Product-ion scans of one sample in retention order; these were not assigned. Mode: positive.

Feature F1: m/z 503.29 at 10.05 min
87.04 [8] 117.08 [6] 133.10 [5] 177.13 [6] 181.12 [4] 184.89 [6] 233.90 [4] 247.85 [5] 256.94 [4] 324.89 [6] 327.15 [4] 345.85 [5] 353.24 [6] 355.11 [5] 360.24 [6] 368.82 [4] 399.08 [4] 417.26 [6] 437.18 [5] 444.74 [5] 457.28 [12] 487.00 [8] 501.33 [9] 501.38 [18] 503.20 [9] 503.29 [100] 503.33 [13] 503.47 [4]

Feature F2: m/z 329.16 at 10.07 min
82.94 [5] 89.06 [4] 90.98 [25] 91.98 [6] 105.00 [6] 133.09 [6] 153.09 [5] 162.01 [4] 165.07 [7] 182.96 [6] 191.07 [4] 201.13 [6] 243.06 [4] 261.04 [4] 261.14 [4] 283.16 [7] 285.16 [4] 286.98 [5] 289.07 [5] 293.22 [7] 327.10 [4] 327.14 [3] 327.21 [7] 329.16 [100]

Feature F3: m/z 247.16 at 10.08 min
124.09 [100] 125.09 [15] 136.09 [7] 140.06 [4] 148.09 [10] 165.11 [5] 178.01 [5] 190.11 [6] 230.17 [4] 231.06 [5] 247.02 [5] 247.07 [4] 247.14 [10] 247.16 [10]

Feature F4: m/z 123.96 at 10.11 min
82.94 [2] 83.06 [1] 112.00 [1] 121.97 [2] 123.92 [1] 123.96 [100] 124.09 [23]

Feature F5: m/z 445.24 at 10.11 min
90.98 [6] 107.97 [7] 137.04 [3] 140.06 [4] 173.00 [3] 177.16 [7] 188.10 [3] 214.92 [4] 221.02 [4] 277.98 [4] 285.08 [4] 307.23 [6] 335.12 [5] 341.20 [4] 374.10 [3] 375.06 [6] 386.99 [3] 399.24 [27] 400.23 [5] 442.39 [3] 442.75 [5] 443.00 [4] 443.11 [5] 443.22 [3] 443.33 [28] 445.12 [5] 445.24 [100] 445.32 [5]

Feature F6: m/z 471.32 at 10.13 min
147.11 [4] 155.07 [3] 158.97 [5] 186.11 [4] 216.93 [3] 224.91 [3] 229.15 [3] 253.04 [5] 256.99 [6] 271.16 [5] 281.10 [3] 303.83 [6] 309.18 [3] 313.14 [3] 337.23 [4] 363.26 [4] 386.99 [3] 397.23 [3] 398.67 [5] 401.15 [3] 411.14 [3] 423.33 [3] 468.43 [3] 468.99 [4] 469.42 [5] 471.14 [3] 471.27 [5] 471.33 [100]

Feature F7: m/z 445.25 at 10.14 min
90.97 [3] 188.07 [3] 188.96 [3] 198.99 [3] 240.97 [3] 247.09 [3] 257.14 [4] 278.13 [3] 279.04 [4] 287.00 [3] 312.34 [4] 330.90 [3] 340.26 [3] 342.20 [3] 343.15 [3] 362.07 [3] 399.23 [10] 400.24 [3] 402.98 [3] 404.00 [3] 404.98 [4] 442.22 [3] 443.26 [9] 443.30 [13] 443.33 [20] 445.18 [6] 445.24 [100] 445.32 [4]

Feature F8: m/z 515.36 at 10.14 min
85.10 [3] 158.96 [4] 184.98 [4] 201.40 [4] 213.04 [3] 226.95 [6] 235.16 [3] 247.12 [3] 266.89 [5] 274.71 [3] 290.83 [4] 299.95 [4] 310.84 [3] 318.95 [4] 329.19 [4] 355.14 [3] 431.75 [3] 433.20 [4] 459.59 [3] 467.19 [4] 469.31 [5] 476.13 [3] 477.02 [3] 512.27 [3] 513.21 [3] 513.35 [3] 515.35 [100] 515.57 [6]

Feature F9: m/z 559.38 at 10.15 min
87.04 [14] 90.97 [5] 157.12 [5] 159.12 [6] 174.13 [5] 242.28 [5] 243.29 [5] 279.19 [8] 280.26 [4] 297.11 [5] 393.10 [5] 410.00 [6] 458.28 [4] 463.22 [5] 492.99 [6] 515.32 [6] 516.31 [12] 519.10 [6] 521.51 [6] 553.72 [6] 556.37 [8] 556.88 [5] 557.24 [6] 557.37 [6] 557.39 [7] 557.52 [8] 559.38 [100] 559.52 [69]

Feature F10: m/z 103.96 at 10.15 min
104.11 [100]

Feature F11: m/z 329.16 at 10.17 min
90.97 [6] 91.98 [4] 114.12 [4] 137.00 [4] 143.94 [3] 161.13 [3] 162.01 [4] 184.98 [4] 192.89 [3] 204.98 [4] 238.59 [7] 243.29 [3] 258.96 [4] 282.28 [3] 283.15 [3] 284.21 [3] 286.05 [5] 286.90 [3] 300.87 [3] 306.14 [7] 308.11 [3] 308.88 [3] 326.47 [3] 327.22 [4] 327.25 [3] 329.16 [100] 329.23 [3]

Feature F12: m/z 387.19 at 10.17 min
89.06 [3] 97.06 [3] 107.97 [5] 120.64 [4] 167.14 [3] 172.09 [3] 177.12 [4] 183.00 [3] 184.97 [3] 202.36 [4] 235.84 [5] 293.08 [3] 297.33 [3] 303.18 [4] 309.15 [3] 319.19 [4] 319.23 [4] 325.17 [4] 341.20 [20] 344.20 [3] 357.16 [4] 384.28 [5] 385.22 [8] 385.26 [40] 385.29 [13] 385.57 [7] 387.20 [100] 387.27 [11]

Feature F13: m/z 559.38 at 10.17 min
80.95 [4] 87.05 [9] 109.10 [3] 163.15 [4] 201.05 [4] 214.07 [3] 235.16 [4] 259.09 [3] 288.99 [4] 293.08 [4] 298.97 [4] 352.82 [5] 378.97 [5] 392.34 [3] 441.29 [4] 503.22 [4] 515.28 [6] 515.32 [5] 517.32 [4] 545.73 [7] 556.37 [7] 556.50 [5] 557.32 [4] 557.38 [12] 557.51 [6] 559.14 [3] 559.38 [100] 559.52 [48]

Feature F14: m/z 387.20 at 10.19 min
78.96 [3] 90.98 [5] 122.07 [5] 146.05 [4] 146.28 [6] 148.94 [3] 154.11 [5] 216.93 [4] 216.95 [4] 217.08 [4] 218.90 [3] 219.10 [4] 257.27 [4] 273.09 [4] 285.11 [3] 308.07 [5] 312.36 [5] 317.22 [6] 318.96 [3] 341.19 [18] 371.22 [6] 385.15 [4] 385.26 [44] 385.29 [34] 385.40 [3] 387.14 [3] 387.20 [100] 387.30 [3]

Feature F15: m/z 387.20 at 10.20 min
123.94 [6] 128.10 [5] 132.92 [3] 132.98 [5] 140.97 [4] 163.05 [5] 171.06 [4] 184.98 [4] 185.99 [6] 198.99 [5] 214.99 [5] 225.01 [5] 230.97 [4] 264.73 [3] 283.15 [14] 318.99 [4] 327.94 [5] 339.22 [5] 341.20 [32] 342.20 [3] 344.31 [3] 371.24 [5] 384.28 [5] 385.25 [45] 385.30 [15] 387.12 [4] 387.20 [100] 387.27 [9]

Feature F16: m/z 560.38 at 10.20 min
89.05 [9] 109.06 [11] 145.09 [11] 195.91 [10] 203.12 [9] 204.13 [11] 226.95 [10] 257.63 [15] 279.02 [9] 280.97 [9] 284.81 [9] 287.09 [11] 322.24 [9] 392.92 [12] 421.94 [11] 457.28 [22] 469.31 [11] 495.10 [11] 515.33 [28] 515.37 [16] 515.41 [9] 517.34 [12] 541.88 [9] 557.43 [20] 558.38 [16] 560.31 [10] 560.38 [100] 560.52 [32]

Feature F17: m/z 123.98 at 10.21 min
105.96 [3] 121.97 [2] 123.96 [100] 124.09 [20]

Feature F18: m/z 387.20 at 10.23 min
89.99 [3] 139.03 [3] 142.06 [4] 167.05 [2] 184.89 [3] 205.12 [3] 221.05 [3] 221.08 [3] 225.05 [3] 240.96 [3] 245.11 [3] 249.06 [3] 251.01 [3] 251.06 [4] 280.30 [3] 289.14 [4] 318.98 [2] 327.17 [3] 341.19 [5] 342.19 [3] 344.20 [3] 345.23 [3] 353.21 [2] 385.26 [35] 386.98 [4] 387.11 [3] 387.20 [100] 387.27 [3]

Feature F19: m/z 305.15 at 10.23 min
80.95 [6] 132.99 [9] 135.17 [5] 138.91 [6] 139.08 [5] 161.12 [3] 163.90 [5] 182.08 [3] 182.12 [6] 193.01 [6] 212.24 [7] 247.17 [5] 261.16 [5] 264.09 [5] 288.06 [4] 288.23 [5] 289.13 [4] 292.03 [4] 303.11 [7] 303.15 [14] 305.16 [100]

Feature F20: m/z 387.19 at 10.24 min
80.95 [3] 98.03 [3] 120.01 [4] 168.08 [3] 170.03 [3] 181.05 [2] 216.93 [4] 228.99 [2] 238.87 [3] 242.94 [2] 257.16 [2] 283.15 [3] 309.21 [2] 314.16 [2] 318.21 [4] 321.24 [2] 324.14 [2] 337.12 [3] 341.19 [10] 343.93 [2] 345.04 [4] 362.02 [4] 367.26 [3] 385.26 [32] 385.30 [7] 387.08 [4] 387.20 [100] 387.27 [6]

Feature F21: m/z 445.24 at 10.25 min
90.98 [4] 107.96 [6] 147.00 [3] 193.05 [4] 226.11 [3] 226.96 [5] 241.00 [3] 246.13 [4] 249.12 [5] 275.08 [4] 279.83 [3] 341.19 [8] 371.23 [3] 373.22 [5] 374.24 [3] 398.99 [3] 399.23 [15] 401.16 [3] 415.59 [4] 425.00 [4] 426.98 [4] 442.36 [5] 442.92 [4] 443.30 [14] 443.34 [30] 445.24 [100] 445.31 [7] 445.39 [3]

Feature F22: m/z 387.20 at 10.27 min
82.95 [4] 87.04 [5] 117.09 [4] 140.07 [4] 158.97 [4] 193.99 [4] 219.10 [4] 229.15 [3] 245.08 [3] 249.93 [4] 261.09 [4] 272.88 [3] 276.13 [3] 282.13 [4] 283.15 [7] 289.17 [3] 295.20 [8] 317.20 [4] 317.95 [3] 319.22 [4] 341.17 [4] 341.20 [10] 344.21 [4] 371.20 [6] 385.25 [19] 387.07 [5] 387.20 [100] 387.29 [6]

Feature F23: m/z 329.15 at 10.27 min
90.98 [8] 113.95 [3] 158.96 [9] 181.09 [7] 184.90 [5] 191.07 [5] 202.17 [5] 202.94 [5] 204.96 [6] 207.11 [8] 219.09 [6] 259.13 [8] 260.43 [3] 266.97 [7] 283.15 [15] 286.99 [4] 287.03 [6] 288.96 [6] 304.14 [4] 305.08 [4] 327.24 [6] 328.96 [5] 329.11 [6] 329.16 [100] 329.24 [4] 329.31 [5]

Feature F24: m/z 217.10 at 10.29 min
80.95 [21] 82.59 [4] 90.98 [11] 125.06 [7] 150.98 [6] 158.05 [5] 170.97 [5] 175.52 [6] 193.00 [6] 194.01 [5] 195.00 [10] 203.00 [7] 206.65 [7] 217.10 [100]

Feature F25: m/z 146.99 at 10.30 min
121.97 [5] 122.97 [4] 123.96 [100] 124.97 [2] 131.96 [2] 133.96 [44] 146.98 [43]

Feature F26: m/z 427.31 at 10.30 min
144.11 [5] 171.07 [5] 203.11 [4] 219.10 [3] 222.97 [3] 226.95 [5] 232.91 [4] 238.99 [4] 272.20 [4] 290.96 [6] 294.18 [3] 301.02 [4] 319.30 [5] 329.32 [6] 357.19 [4] 369.27 [4] 384.95 [4] 399.31 [4] 412.02 [5] 425.25 [4] 425.29 [5] 427.19 [3] 427.26 [9] 427.30 [100]

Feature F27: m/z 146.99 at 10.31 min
121.97 [5] 122.97 [4] 123.96 [100] 131.96 [2] 132.97 [2] 133.96 [44] 146.98 [43]

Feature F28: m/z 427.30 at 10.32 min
123.08 [4] 138.07 [6] 145.04 [4] 158.97 [5] 163.08 [6] 204.97 [4] 233.17 [4] 243.05 [4] 258.89 [5] 258.96 [3] 269.14 [4] 271.12 [4] 276.94 [5] 288.95 [4] 289.18 [5] 298.99 [3] 306.08 [4] 311.29 [3] 344.94 [4] 352.04 [3] 357.19 [4] 408.31 [3] 424.39 [4] 425.30 [4] 427.24 [4] 427.30 [100] 427.37 [5] 427.42 [6]

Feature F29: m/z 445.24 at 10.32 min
87.04 [4] 131.04 [3] 158.97 [4] 176.13 [3] 181.05 [4] 226.95 [3] 227.07 [3] 240.10 [3] 240.97 [3] 241.11 [3] 243.05 [5] 243.17 [3] 276.95 [4] 277.07 [4] 278.97 [3] 291.15 [3] 308.87 [3] 344.20 [4] 377.11 [3] 399.24 [11] 400.25 [4] 404.98 [3] 443.29 [11] 443.34 [18] 445.01 [3] 445.24 [100] 445.30 [18] 445.45 [3]

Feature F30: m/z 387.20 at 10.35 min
87.05 [4] 130.97 [3] 132.99 [3] 133.08 [3] 143.13 [3] 145.03 [2] 150.97 [3] 191.00 [2] 201.05 [3] 204.98 [3] 217.08 [2] 219.02 [2] 221.15 [2] 221.91 [2] 225.13 [2] 252.09 [4] 252.97 [4] 265.99 [3] 319.19 [3] 320.95 [3] 341.20 [12] 342.20 [3] 345.01 [2] 367.34 [2] 385.26 [21] 387.14 [4] 387.20 [100] 387.28 [4]

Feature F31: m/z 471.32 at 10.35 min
90.98 [6] 140.07 [3] 149.06 [3] 159.04 [3] 170.97 [7] 172.98 [3] 177.11 [5] 185.95 [3] 190.97 [4] 222.98 [4] 231.41 [5] 235.01 [3] 253.14 [3] 305.14 [2] 305.24 [3] 327.33 [4] 332.94 [3] 400.98 [3] 404.97 [3] 425.33 [3] 428.98 [3] 432.02 [3] 445.32 [4] 457.16 [5] 469.27 [3] 471.21 [5] 471.28 [6] 471.33 [100]

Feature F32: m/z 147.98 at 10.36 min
123.96 [100] 124.97 [3] 133.96 [39] 147.98 [3]

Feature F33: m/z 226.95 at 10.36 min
90.61 [6] 90.71 [4] 90.98 [100] 91.20 [4] 100.11 [4] 118.98 [4] 126.06 [5] 158.96 [28] 166.16 [4] 167.97 [5] 184.20 [7] 185.21 [13] 214.95 [4] 227.02 [5] 227.06 [5] 227.16 [6]

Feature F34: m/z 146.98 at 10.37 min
121.97 [5] 122.97 [4] 123.96 [100] 124.97 [2] 131.96 [2] 132.97 [2] 133.96 [43] 146.98 [45]

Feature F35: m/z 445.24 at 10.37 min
89.06 [5] 90.98 [8] 173.09 [4] 182.99 [5] 203.15 [4] 205.11 [7] 205.28 [6] 210.95 [4] 215.09 [6] 220.97 [4] 252.02 [4] 293.15 [4] 297.11 [3] 306.90 [5] 339.94 [4] 371.22 [5] 374.95 [4] 374.99 [4] 399.24 [9] 422.15 [4] 443.25 [8] 443.29 [30] 443.33 [19] 445.00 [3] 445.13 [4] 445.24 [100] 445.31 [8] 445.34 [4]

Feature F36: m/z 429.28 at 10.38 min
109.09 [7] 133.09 [10] 135.08 [7] 158.96 [7] 161.13 [7] 163.00 [8] 187.00 [10] 187.03 [6] 194.97 [8] 216.93 [7] 226.95 [8] 235.93 [7] 237.05 [8] 240.27 [6] 247.08 [7] 276.97 [9] 307.16 [9] 308.92 [8] 317.05 [9] 362.92 [10] 375.22 [7] 380.84 [7] 398.72 [8] 415.23 [8] 427.03 [6] 427.20 [6] 427.31 [100] 429.29 [92]

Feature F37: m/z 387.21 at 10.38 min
83.09 [3] 132.98 [2] 161.02 [2] 163.00 [2] 184.98 [4] 259.12 [3] 289.10 [4] 302.93 [2] 303.17 [3] 317.19 [2] 339.34 [5] 341.20 [11] 345.00 [2] 345.20 [3] 346.05 [2] 347.04 [2] 362.21 [3] 363.89 [2] 385.18 [2] 385.26 [19] 387.13 [3] 387.20 [100] 387.27 [3] 387.49 [2] 387.58 [2]

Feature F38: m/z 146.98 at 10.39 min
121.97 [5] 122.97 [3] 123.96 [100] 124.97 [2] 131.96 [2] 133.96 [43] 146.98 [39]

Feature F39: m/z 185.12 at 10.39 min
116.97 [10] 117.98 [13] 119.97 [5] 139.99 [6] 142.16 [8] 143.96 [15] 144.10 [6] 161.97 [15] 162.99 [14] 163.99 [5] 173.98 [6] 184.96 [7] 184.98 [5] 185.12 [100]

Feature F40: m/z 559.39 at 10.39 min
87.04 [11] 90.98 [6] 185.10 [6] 197.11 [6] 204.98 [7] 207.03 [6] 226.95 [8] 242.28 [5] 259.12 [5] 267.28 [5] 299.31 [5] 321.26 [5] 322.98 [5] 325.00 [5] 328.20 [5] 353.00 [5] 391.05 [7] 433.00 [5] 437.21 [5] 492.94 [5] 493.01 [6] 515.33 [13] 522.99 [6] 556.38 [13] 556.42 [11] 559.28 [8] 559.38 [100] 559.52 [49]

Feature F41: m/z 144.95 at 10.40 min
121.97 [100] 123.96 [2] 131.96 [49] 144.98 [46]

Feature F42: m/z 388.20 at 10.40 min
135.07 [11] 140.07 [13] 184.89 [8] 190.94 [12] 201.01 [8] 221.01 [13] 241.02 [18] 244.80 [10] 245.36 [8] 252.79 [14] 252.96 [21] 254.98 [15] 262.93 [18] 265.04 [11] 269.11 [15] 301.13 [8] 301.83 [9] 303.11 [8] 309.09 [10] 341.20 [49] 341.93 [9] 342.21 [10] 352.28 [10] 371.22 [17] 386.25 [11] 386.30 [50] 388.20 [100] 388.28 [18]

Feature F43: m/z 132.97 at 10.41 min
121.97 [100] 122.97 [3] 123.96 [56]

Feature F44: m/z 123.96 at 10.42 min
121.96 [3] 123.96 [100] 124.09 [15]

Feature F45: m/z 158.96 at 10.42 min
90.98 [100] 121.96 [10] 131.96 [4] 136.98 [6] 145.98 [15] 157.08 [6] 159.00 [12] 159.08 [9]

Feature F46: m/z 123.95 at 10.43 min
82.94 [2] 83.06 [1] 87.90 [1] 96.29 [1] 97.08 [1] 105.95 [1] 116.97 [1] 121.97 [4] 123.86 [1] 123.96 [100] 124.09 [18]

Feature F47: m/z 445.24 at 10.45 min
117.03 [4] 119.74 [5] 137.13 [4] 143.19 [3] 161.02 [3] 162.97 [3] 190.90 [3] 224.06 [4] 265.10 [3] 271.16 [4] 294.32 [4] 306.89 [3] 311.96 [3] 339.23 [3] 342.15 [4] 377.14 [3] 385.25 [3] 399.23 [17] 400.24 [8] 401.70 [3] 426.98 [3] 429.26 [5] 441.31 [3] 442.33 [3] 442.98 [3] 443.33 [32] 445.14 [3] 445.24 [100]

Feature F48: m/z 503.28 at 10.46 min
86.10 [4] 141.09 [4] 169.00 [4] 200.86 [3] 233.11 [4] 253.01 [3] 269.00 [4] 269.14 [5] 286.99 [5] 302.11 [3] 309.17 [5] 314.88 [3] 330.98 [4] 369.05 [3] 399.24 [6] 401.01 [4] 416.97 [4] 422.96 [3] 437.14 [3] 437.19 [5] 440.91 [5] 457.27 [16] 458.29 [6] 462.98 [5] 500.34 [5] 501.32 [13] 503.28 [100] 503.47 [3]

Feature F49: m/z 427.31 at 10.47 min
90.98 [6] 171.01 [6] 190.90 [11] 193.14 [6] 200.91 [7] 207.15 [6] 222.99 [8] 226.95 [10] 251.13 [7] 283.95 [7] 288.17 [11] 289.06 [6] 299.07 [7] 317.00 [8] 319.11 [7] 341.01 [6] 358.95 [10] 358.99 [7] 360.95 [6] 368.91 [8] 386.99 [16] 387.08 [8] 407.96 [6] 409.29 [7] 425.02 [7] 425.17 [6] 427.24 [7] 427.31 [100]

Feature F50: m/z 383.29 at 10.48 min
80.95 [5] 87.04 [18] 90.98 [6] 171.06 [4] 177.01 [5] 185.98 [6] 190.05 [8] 224.89 [4] 247.09 [13] 249.00 [8] 265.15 [6] 267.26 [4] 272.10 [7] 299.27 [4] 321.32 [5] 322.17 [6] 325.18 [4] 337.18 [4] 339.05 [5] 341.19 [11] 381.25 [6] 381.33 [4] 383.16 [4] 383.28 [100] 383.34 [6]

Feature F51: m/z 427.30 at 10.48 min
90.98 [6] 103.01 [4] 121.96 [4] 144.01 [5] 158.97 [5] 181.95 [6] 190.90 [5] 190.97 [4] 226.95 [12] 245.11 [5] 251.00 [4] 286.97 [4] 301.18 [6] 358.95 [8] 360.21 [4] 360.98 [5] 361.17 [7] 371.06 [4] 381.26 [5] 384.13 [6] 390.18 [5] 397.64 [6] 420.48 [6] 425.29 [12] 427.02 [5] 427.19 [6] 427.22 [6] 427.30 [100]

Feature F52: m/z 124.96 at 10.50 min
82.94 [45] 83.06 [29] 84.06 [22] 91.84 [31] 100.95 [23] 104.90 [21] 124.97 [95] 125.08 [100] 125.10 [46]

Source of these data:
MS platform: maXis
Study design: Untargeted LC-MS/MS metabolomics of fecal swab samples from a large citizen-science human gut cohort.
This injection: run type: blank
Study: AmericanGut3K dataset
Keywords: Fecal
